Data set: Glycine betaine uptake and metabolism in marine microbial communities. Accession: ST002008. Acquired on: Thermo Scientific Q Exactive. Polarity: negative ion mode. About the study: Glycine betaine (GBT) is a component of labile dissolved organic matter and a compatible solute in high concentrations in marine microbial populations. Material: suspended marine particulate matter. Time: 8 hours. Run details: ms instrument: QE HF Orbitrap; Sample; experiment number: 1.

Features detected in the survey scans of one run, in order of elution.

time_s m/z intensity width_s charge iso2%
900 133.9840 1.1e5 8 - -
901 246.9297 1.9e5 38 - -
902 215.0736 2.3e5 37 - -
903 164.0455 1.6e5 8 - -
903 128.0342 1.1e5 9 - -
904 60.9667 9.7e5 11 - -
904 68.0129 9.2e5 7 - -
904 95.0237 5.5e5 5 - -
904 113.0344 1.6e5 9 - -
905 136.0504 8.9e5 10 - -
905 118.0398 8.6e5 19 - -
905 90.0085 8.5e5 7 - -
905 147.0665 6.0e5 7 - -
905 149.0457 4.5e5 13 - -
905 187.0617 4.2e5 13 - -
905 201.0773 3.7e5 7 - -
905 198.0778 3.7e5 10 - -
905 144.0555 3.6e5 7 - -
905 202.0727 3.6e5 7 - -
905 119.0239 3.6e5 7 - -
905 125.0344 3.3e5 9 - -
905 96.0554 3.3e5 8 - -
905 116.0242 3.2e5 7 - -
905 210.0779 2.9e5 11 - -
905 216.0885 2.8e5 15 - -
905 146.0348 2.8e5 10 - -
905 191.0566 2.5e5 5 - -
905 152.0455 2.2e5 10 - -
905 160.0619 2.2e5 13 - -
905 123.0187 2.2e5 9 - -
905 190.0727 2.2e5 26 - -
905 228.0888 2.1e5 8 - -
905 185.0823 2.0e5 33 - -
905 164.0819 2.0e5 8 - -
905 96.0078 1.8e5 9 - -
905 110.0428 1.6e5 8 - -
905 135.0302 1.5e5 8 - -
905 72.9918 1.5e5 10 - -
905 108.0384 1.5e5 8 - -
905 191.0931 1.3e5 9 - -
